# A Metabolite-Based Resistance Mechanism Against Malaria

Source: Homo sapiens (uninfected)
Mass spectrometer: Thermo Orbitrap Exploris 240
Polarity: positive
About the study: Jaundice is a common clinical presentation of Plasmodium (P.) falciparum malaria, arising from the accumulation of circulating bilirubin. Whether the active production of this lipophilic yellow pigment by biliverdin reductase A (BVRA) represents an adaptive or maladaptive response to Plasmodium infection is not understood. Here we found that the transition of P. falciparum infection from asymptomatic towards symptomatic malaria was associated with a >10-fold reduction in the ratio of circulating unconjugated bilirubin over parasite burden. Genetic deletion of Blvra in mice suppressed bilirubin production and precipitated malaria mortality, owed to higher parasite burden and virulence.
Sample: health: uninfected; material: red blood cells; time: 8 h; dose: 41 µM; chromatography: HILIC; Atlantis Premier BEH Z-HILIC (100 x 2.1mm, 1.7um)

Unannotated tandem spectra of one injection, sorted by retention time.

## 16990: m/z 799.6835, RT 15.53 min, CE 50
522.9471[100]

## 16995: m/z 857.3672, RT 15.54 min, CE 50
934.3787[100]
3012.2913[99]
1002.3289[90]
962.1716[81]

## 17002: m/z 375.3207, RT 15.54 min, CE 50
94.0475[100]
55.3754[78]
248.1287[76]

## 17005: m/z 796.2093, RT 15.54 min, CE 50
110.0711[100]
84.0809[89]
788.4908[74]
129.1021[72]
208.0901[69]
264.1277[68]

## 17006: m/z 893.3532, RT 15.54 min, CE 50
1288.6052[100]
893.3426[91]

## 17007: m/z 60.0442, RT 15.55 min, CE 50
60.0443[100]
43.0178[36]
42.0337[2]

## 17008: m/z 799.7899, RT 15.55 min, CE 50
3496.0562[100]
1059.5844[76]

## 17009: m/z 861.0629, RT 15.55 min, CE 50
110.0711[100]
464.4185[51]
166.0925[48]
230.9688[46]
109.0642[45]
142.0340[44]
264.7118[40]

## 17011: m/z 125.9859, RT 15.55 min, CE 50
108.0445[100]
43.1602[38]
47.3900[34]
40.8864[32]
84.9597[30]
43.1624[30]
67.2182[29]
41.2603[26]

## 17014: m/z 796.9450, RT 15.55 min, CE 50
794.8043[100]
451.7715[52]

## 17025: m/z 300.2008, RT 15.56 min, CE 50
228.4274[100]
211.5443[82]
205.9267[82]
281.6323[79]

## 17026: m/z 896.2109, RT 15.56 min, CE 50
507.3220[100]

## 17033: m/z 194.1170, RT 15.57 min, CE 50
135.0440[100]
194.1172[63]
58.0651[23]
107.0494[23]

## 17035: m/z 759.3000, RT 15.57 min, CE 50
416.6666[100]

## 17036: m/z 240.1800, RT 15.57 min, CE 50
159.9751[100]
218.2224[99]
54.9816[96]
143.1436[96]
102.8721[94]
187.8749[94]
197.9866[92]
68.0213[89]
51.8956[88]
125.9481[87]
137.9026[87]
50.9926[86]
229.1255[85]
145.1110[82]
118.1474[80]
167.0097[79]
167.9749[79]
99.0658[78]
205.1456[78]
164.8997[78]
107.0735[77]
137.0975[77]
203.2605[76]
63.0088[75]
182.9818[74]

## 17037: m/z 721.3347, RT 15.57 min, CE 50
110.0715[100]
84.0804[90]
120.0811[77]
204.9845[62]

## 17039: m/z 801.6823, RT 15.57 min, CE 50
110.0712[100]
84.0806[91]
129.1025[48]
120.0809[39]
139.0859[37]
294.8404[34]

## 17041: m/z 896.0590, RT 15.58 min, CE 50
110.0710[100]
120.0806[61]
129.1027[32]
157.0748[14]

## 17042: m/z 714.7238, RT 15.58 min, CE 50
430.4798[100]
460.0021[96]

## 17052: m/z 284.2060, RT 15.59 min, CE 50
100.8790[100]
194.4915[93]
67.5052[91]
69.4231[91]
247.7475[86]
53.1676[86]
151.2895[84]
70.8822[81]
68.2156[77]

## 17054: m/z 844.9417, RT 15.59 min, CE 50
110.0709[100]
120.0807[44]
129.1021[24]
289.7638[13]

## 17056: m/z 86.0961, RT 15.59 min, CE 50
86.0964[100]
44.0495[45]

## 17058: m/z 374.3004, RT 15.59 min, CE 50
113.8558[100]
59.9083[92]
302.2222[86]
146.9964[85]

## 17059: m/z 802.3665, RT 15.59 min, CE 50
407.4153[100]
700.9127[90]
470.0091[81]

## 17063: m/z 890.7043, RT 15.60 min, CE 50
767.4431[100]
879.5043[96]
654.3602[89]
528.2549[66]

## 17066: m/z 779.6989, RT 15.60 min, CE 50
2662.2515[100]
4718.1094[92]
1001.5971[86]

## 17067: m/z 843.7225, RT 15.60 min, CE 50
1138.6390[100]
1258.7178[91]

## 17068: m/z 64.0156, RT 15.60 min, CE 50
43.7649[100]
51.9492[91]

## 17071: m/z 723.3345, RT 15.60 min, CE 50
110.0714[100]
84.0806[78]
86.0962[64]
120.0806[63]
568.1642[35]
676.1641[34]
222.8326[33]
630.3740[32]
278.8616[28]
331.9180[26]

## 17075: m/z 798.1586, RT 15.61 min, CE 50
110.0716[100]
84.0806[74]
93.9693[37]
120.0811[35]
188.1946[31]
86.0964[31]
165.2084[30]

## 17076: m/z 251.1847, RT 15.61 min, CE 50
59.0492[100]

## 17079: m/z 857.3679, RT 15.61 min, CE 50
759.4936[100]
710.3767[90]
544.6611[87]

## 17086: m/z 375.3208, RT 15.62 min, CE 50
95.0023[100]
287.8490[97]
164.9351[94]
181.0365[89]

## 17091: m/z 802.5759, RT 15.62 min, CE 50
110.0711[100]
84.0808[44]
86.0964[31]
112.1251[15]

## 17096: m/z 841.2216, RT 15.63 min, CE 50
654.3556[100]

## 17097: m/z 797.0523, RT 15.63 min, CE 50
543.6269[100]

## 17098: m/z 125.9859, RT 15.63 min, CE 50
108.0446[100]
84.9596[70]
46.0322[37]

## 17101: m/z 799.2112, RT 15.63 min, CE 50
758.3097[100]

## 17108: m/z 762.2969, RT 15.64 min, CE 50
110.0715[100]
87.3280[77]
624.8815[73]
152.6362[61]

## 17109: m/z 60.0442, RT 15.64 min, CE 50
60.0443[100]
43.0178[37]
42.0337[2]

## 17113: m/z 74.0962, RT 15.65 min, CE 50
74.0963[100]
46.0650[10]

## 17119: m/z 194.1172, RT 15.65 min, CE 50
135.0440[100]
194.1169[89]
107.0490[46]
58.0651[40]
128.1318[12]

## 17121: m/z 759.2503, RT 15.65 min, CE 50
562.1321[100]

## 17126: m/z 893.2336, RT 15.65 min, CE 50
766.9070[100]

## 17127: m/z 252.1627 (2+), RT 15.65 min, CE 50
84.0809[100]
390.4205[50]
83.0088[42]
71.9889[40]
164.5674[38]
150.2872[37]
117.1034[37]

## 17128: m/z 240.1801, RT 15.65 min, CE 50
66.4534[100]
176.2952[84]
190.5033[84]
113.5330[82]
107.0689[76]
52.7264[72]

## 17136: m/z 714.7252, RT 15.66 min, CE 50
84.0808[100]
86.0967[100]
84.0442[77]
518.9951[42]
84.9461[37]
152.8735[35]

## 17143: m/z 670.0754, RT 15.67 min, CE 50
228.4234[100]
339.3335[71]
75.4787[62]
321.9501[61]
71.5638[60]
219.6050[59]

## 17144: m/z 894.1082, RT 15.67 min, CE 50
110.0710[100]
120.0809[28]
129.1026[20]
144.1418[6]

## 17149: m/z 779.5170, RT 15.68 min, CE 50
761.4275[100]

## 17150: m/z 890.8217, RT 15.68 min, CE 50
767.4277[100]
841.4456[72]
654.3574[64]
876.4923[49]
625.9100[47]
